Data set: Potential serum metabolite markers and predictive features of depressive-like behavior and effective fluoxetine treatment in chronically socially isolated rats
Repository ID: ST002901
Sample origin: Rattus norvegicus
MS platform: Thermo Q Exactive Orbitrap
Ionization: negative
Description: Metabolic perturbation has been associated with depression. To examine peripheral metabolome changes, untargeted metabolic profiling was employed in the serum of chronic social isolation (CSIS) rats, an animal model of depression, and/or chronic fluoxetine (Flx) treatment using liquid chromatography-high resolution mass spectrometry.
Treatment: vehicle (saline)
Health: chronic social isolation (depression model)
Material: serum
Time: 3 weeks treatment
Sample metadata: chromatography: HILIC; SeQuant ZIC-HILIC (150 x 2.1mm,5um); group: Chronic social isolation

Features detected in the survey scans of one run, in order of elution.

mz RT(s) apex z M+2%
132.076 847 1.2e4 - -
574.050 847 9.0e3 - -
550.089 847 8.6e3 - -
106.006 847 7.2e3 - -
178.844 847 7.1e3 - -
116.908 851 1.3e5 - -
238.950 851 1.7e4 - -
360.059 851 1.1e4 - -
240.947 851 1.0e4 - -
174.003 854 4.0e5 - -
135.031 854 2.1e5 - -
129.977 854 8.0e4 - -
280.029 854 1.1e4 - -
306.919 854 9.3e3 - -
182.922 854 9.1e3 - -
245.947 854 7.6e3 - -
170.945 854 7.1e3 - -
118.905 857 1.6e5 - -
136.864 857 1.5e5 - -
221.013 857 3.6e4 - -
129.021 857 3.5e4 - -
220.008 857 2.0e4 - -
148.981 857 1.7e4 - -
94.926 857 1.6e4 - -
360.974 857 1.5e4 - -
665.215 857 1.1e4 - -
452.923 857 8.5e3 - -
302.942 857 7.9e3 - -
191.995 857 7.7e3 - -
178.816 857 7.7e3 - -
137.906 857 7.7e3 - -
201.114 857 7.3e3 - -
306.999 857 7.1e3 - -
83.025 861 7.7e4 - -
89.047 861 5.6e4 - -
711.220 861 2.2e4 - -
316.948 861 2.1e4 - -
384.935 861 1.1e4 - -
269.025 861 9.0e3 - -
118.060 861 8.1e3 - -
134.037 861 7.6e3 - -
126.937 864 3.2e5 - -
116.908 864 1.6e5 - -
146.984 864 4.1e4 - -
242.052 864 3.0e4 - -
292.987 864 1.9e4 - -
213.911 864 1.6e4 - -
326.903 864 1.6e4 - -
175.006 864 1.5e4 - -
324.924 864 1.4e4 - -
256.937 864 9.1e3 - -
235.954 864 8.6e3 - -
233.930 864 7.7e3 - -
250.018 864 7.4e3 - -
227.115 867 2.0e5 1 -
294.113 867 6.4e4 - -
215.033 867 3.6e4 - -
262.990 867 2.1e4 - -
191.929 867 1.5e4 - -
394.891 867 1.4e4 - -
337.013 867 9.5e3 - -
238.932 867 8.7e3 - -
208.935 867 7.8e3 - -
142.983 871 1.1e4 - -
103.953 871 7.8e3 - -
89.028 874 2.0e5 - -
89.004 877 2.0e4 - -
221.974 877 1.1e4 - -
224.078 881 9.6e4 - -
214.049 881 4.4e4 - -
268.104 881 3.6e4 - -
89.033 881 3.2e4 - -
126.937 884 3.2e5 - -
352.853 884 1.3e4 - -
280.097 884 1.0e4 - -
134.866 887 4.0e5 - -
138.032 887 2.9e4 - -
148.045 887 1.3e4 - -
207.919 887 1.0e4 - -
235.926 890 1.1e5 - -
258.146 890 4.1e4 - -
77.016 890 1.2e4 - -
112.017 890 1.1e4 - -
253.119 890 7.7e3 - -
201.136 894 2.4e5 1 -
136.911 894 9.0e3 - -
121.914 894 7.6e3 - -
136.053 894 7.5e3 - -
109.031 894 7.2e3 - -
101.025 897 2.9e5 - -
171.987 897 1.2e4 - -
269.123 897 1.1e4 - -
218.983 897 8.7e3 - -
226.966 900 4.6e4 - -
197.964 900 1.7e4 - -
304.909 900 1.7e4 - -
205.003 900 1.2e4 - -
126.906 900 1.2e4 - -
160.041 900 7.4e3 - -
146.940 904 2.8e5 - -
130.985 904 1.6e5 1 13
157.000 904 4.5e4 - -
172.995 904 3.1e4 - -
294.953 904 1.5e4 - -
88.041 904 1.3e4 - -
244.130 904 1.1e4 - -
175.969 904 1.1e4 - -
139.005 904 9.6e3 - -
94.981 904 9.5e3 - -
362.941 904 9.4e3 - -
406.967 904 9.2e3 - -
208.961 904 9.0e3 - -
334.880 904 8.9e3 - -
177.013 904 8.1e3 - -
150.948 904 7.6e3 - -
91.029 907 1.9e5 - -
86.000 907 1.9e5 - -
195.089 907 7.2e4 - -
203.006 907 6.1e4 - -
89.003 907 6.0e4 - -
102.990 907 2.7e4 - -
180.900 907 2.3e4 - -
211.914 907 2.0e4 - -
272.959 907 1.7e4 - -
123.010 907 7.2e3 - -
75.009 911 3.6e5 - -
159.980 911 1.4e5 1 7
71.014 911 1.1e5 - -
66.010 911 6.3e4 - -
274.141 911 3.8e4 - -
138.861 911 2.8e4 - -
197.023 911 1.6e4 - -
129.006 911 1.6e4 - -
164.892 911 1.1e4 - -
182.897 911 8.7e3 - -
115.922 911 8.7e3 - -
116.908 914 1.6e5 - -
217.120 914 5.2e4 - -
315.167 914 3.3e4 - -
270.992 914 3.0e4 - -
223.109 914 2.2e4 - -
148.951 914 1.6e4 - -
315.018 914 1.5e4 - -
286.104 914 1.4e4 - -
383.006 914 8.5e3 - -
158.998 914 8.0e3 - -
126.937 917 3.3e5 - -
89.047 917 5.6e4 - -
221.061 917 2.3e4 - -
92.929 917 2.3e4 - -
338.197 917 7.8e3 - -
247.031 920 7.7e4 - -
119.948 920 6.5e4 - -
239.017 920 5.6e4 - -
89.003 920 3.3e4 - -
214.132 920 3.1e4 - -
243.024 920 2.3e4 - -
228.964 920 8.0e3 - -
91.029 924 2.0e5 - -
71.014 924 1.1e5 - -
283.105 924 2.5e4 - -
138.032 924 2.4e4 - -
254.112 924 2.2e4 - -
80.975 924 1.8e4 - -
338.979 924 1.4e4 - -
131.084 924 1.3e4 - -
75.009 927 3.6e5 - -
187.121 927 6.4e4 - -
89.016 927 3.7e4 - -
126.021 927 3.1e4 - -
224.042 927 8.9e3 - -
204.049 927 7.4e3 - -
101.025 930 2.8e5 - -
257.126 930 2.8e4 - -
166.063 930 8.1e3 - -
302.929 930 7.5e3 - -
286.188 934 4.5e4 - -
121.945 934 2.3e4 - -
139.016 934 7.7e3 - -
354.891 934 7.6e3 - -
122.074 934 7.6e3 - -
160.843 937 1.9e5 - -
77.016 937 1.1e4 - -
176.844 937 1.1e4 - -
266.112 937 8.6e3 - -
148.971 937 8.5e3 - -
200.141 937 8.2e3 - -
87.021 937 8.0e3 - -
103.953 937 8.0e3 - -
126.937 940 3.5e5 - -
75.009 940 3.4e5 - -
128.934 940 2.3e5 - -
244.130 940 6.2e4 - -
89.003 940 5.8e4 - -
89.015 940 3.5e4 - -
172.869 940 3.0e4 - -
284.161 940 1.5e4 - -
63.993 940 9.5e3 - -
163.041 940 7.5e3 - -
86.000 944 1.9e5 - -
71.014 944 1.0e5 - -
302.147 944 4.3e4 - -
214.898 944 4.2e4 - -
145.099 944 2.3e4 - -
127.005 944 7.8e3 - -
172.110 947 1.4e5 - -
170.834 947 3.9e4 - -
89.034 947 3.9e4 - -
232.923 947 1.6e4 - -
98.957 950 2.3e5 - -
255.822 950 2.2e5 - -
257.819 950 2.1e5 - -
231.932 950 1.9e5 - -
216.910 950 1.7e5 - -
161.877 950 1.5e5 - -
214.881 950 1.2e5 - -
164.948 950 1.0e5 - -
143.866 950 1.0e5 - -
196.886 950 5.4e4 - -
336.859 950 5.1e4 - -
185.866 950 5.0e4 - -
122.896 950 3.9e4 - -
216.877 950 3.7e4 - -
152.896 950 3.6e4 - -
98.965 950 3.6e4 - -
97.960 950 3.3e4 - -
164.936 950 3.2e4 - -
238.892 950 3.0e4 - -
168.837 950 2.6e4 - -
186.898 950 2.4e4 - -
125.874 950 2.3e4 - -
270.829 950 2.3e4 - -
272.992 950 2.2e4 - -
172.831 950 2.2e4 - -
181.939 950 2.0e4 - -
163.874 950 2.0e4 - -
210.941 950 1.9e4 - -
208.974 950 1.9e4 - -
90.027 950 1.8e4 - -
191.021 950 1.5e4 - -
264.872 950 1.4e4 - -
136.941 950 1.4e4 - -
127.872 950 1.2e4 - -
237.888 950 1.1e4 - -
265.148 950 1.0e4 - -
122.900 950 8.4e3 - -
115.922 950 7.1e3 - -
159.880 953 2.5e5 - -
141.869 953 1.7e5 - -
158.848 953 1.0e5 - -
183.849 953 5.0e4 - -
185.846 953 3.9e4 - -
89.034 953 3.5e4 - -
203.104 953 2.9e4 - -
186.930 953 2.8e4 - -
210.868 953 1.9e4 - -
154.920 953 1.4e4 - -
94.005 953 1.2e4 - -
77.015 953 9.5e3 - -
229.937 953 9.4e3 - -
332.860 953 8.8e3 - -
116.908 957 1.8e5 - -
187.121 957 9.0e4 - -
178.921 957 7.2e4 - -
274.141 957 5.3e4 - -
126.882 957 5.2e4 - -
170.872 957 5.2e4 - -
128.879 957 4.1e4 - -
162.895 957 2.8e4 - -
180.918 957 2.6e4 - -
216.894 957 2.5e4 - -
254.917 957 1.9e4 - -
241.916 957 1.8e4 - -
220.854 957 8.3e3 - -
276.948 957 7.4e3 - -
146.967 960 2.7e5 - -
128.934 960 2.1e5 - -
217.030 960 8.7e3 - -
89.040 963 1.1e4 - -
75.009 967 3.5e5 - -
239.040 967 1.0e5 1 -
274.011 967 9.1e4 - -
136.053 967 7.6e4 - -
89.016 967 4.3e4 - -
154.043 967 2.3e4 - -
222.038 967 1.6e4 - -
451.063 967 1.5e4 - -
103.005 967 1.3e4 - -
268.042 967 9.5e3 - -
94.982 967 7.6e3 - -
110.074 970 4.0e5 - -
155.060 970 3.3e5 - -
129.057 970 3.3e5 - -
331.114 970 2.7e5 1 -
222.050 970 2.7e5 1 -
162.071 970 2.1e5 - -
217.058 970 1.8e5 1 -
135.031 970 1.8e5 - -
318.143 970 1.6e5 - -
137.037 970 1.4e5 - -
253.987 970 1.2e5 - -
162.077 970 9.7e4 - -
118.042 970 9.4e4 - -
71.014 970 9.1e4 - -
118.082 970 8.8e4 - -
340.125 970 8.8e4 - -
93.047 970 6.4e4 - -
145.052 970 5.7e4 - -
133.015 970 5.5e4 - -
147.031 970 5.2e4 - -
190.040 970 5.0e4 - -
294.990 970 4.5e4 - -
282.005 970 3.5e4 - -
399.101 970 3.4e4 - -
363.051 970 3.2e4 - -
100.058 970 3.0e4 - -
109.042 970 2.9e4 - -
226.070 970 2.8e4 - -
108.058 970 2.8e4 - -
284.002 970 2.7e4 - -
315.966 970 2.2e4 - -
244.094 970 2.1e4 - -
165.079 970 2.0e4 - -
262.998 970 1.8e4 - -
192.037 970 1.7e4 - -
209.998 970 1.6e4 - -
176.045 970 1.6e4 - -
252.030 970 1.6e4 - -
77.016 970 1.3e4 - -
283.023 970 1.3e4 - -
165.020 970 9.0e3 - -
127.053 970 7.4e3 - -
89.003 973 6.3e4 - -
231.061 973 5.5e4 - -
212.021 973 3.6e4 - -
290.037 973 2.1e4 - -
214.018 973 1.4e4 - -
216.136 973 1.4e4 - -
255.987 973 1.1e4 - -
233.930 973 8.5e3 - -
251.961 973 8.4e3 - -
266.076 976 5.4e4 - -
248.051 976 2.1e4 - -
243.958 976 1.9e4 - -
232.932 976 1.5e4 - -
275.087 976 8.1e3 - -
126.937 980 3.6e5 - -
146.967 980 2.8e5 - -
116.908 980 1.7e5 - -
119.948 980 3.8e4 - -
78.919 980 8.7e3 - -
221.031 980 8.6e3 - -
147.943 980 8.1e3 - -
132.869 983 2.9e5 - -
101.025 983 2.7e5 - -
134.866 983 1.7e5 - -
155.875 983 1.2e5 - -
580.279 986 8.6e3 - -
140.011 986 8.5e3 - -
89.047 990 6.4e4 - -
131.078 990 4.8e4 - -
258.082 990 1.7e4 - -
387.022 990 9.8e3 - -
219.110 993 4.5e5 1 -
241.092 993 4.1e5 1 -
75.009 993 3.6e5 - -
347.216 993 3.4e5 - -
174.103 993 3.2e5 1 -
201.039 993 3.2e5 1 -
138.095 993 2.9e5 - -
393.222 993 2.2e5 - -
369.198 993 1.2e5 - -
263.136 993 1.2e5 - -
122.026 993 1.1e5 - -
71.014 993 9.6e4 - -
121.031 993 9.3e4 - -
319.035 993 8.7e4 - -
269.088 993 7.3e4 1 -
273.029 993 6.8e4 - -
182.110 993 6.1e4 - -
132.081 993 5.4e4 - -
285.118 993 4.9e4 - -
209.082 993 4.9e4 - -
251.100 993 2.4e4 - -
383.192 993 2.3e4 - -
236.100 993 2.2e4 - -
309.079 993 1.7e4 - -
287.084 993 1.6e4 - -
204.048 993 1.5e4 - -
166.052 993 1.0e4 - -
196.055 993 1.0e4 - -
129.937 993 9.3e3 - -
139.052 993 8.7e3 - -
160.041 993 7.1e3 - -
89.023 996 2.6e5 1 -
161.047 996 2.5e5 - -
202.120 996 7.2e4 - -
280.091 996 6.6e4 - -
203.937 996 3.0e4 - -
151.052 996 2.1e4 - -
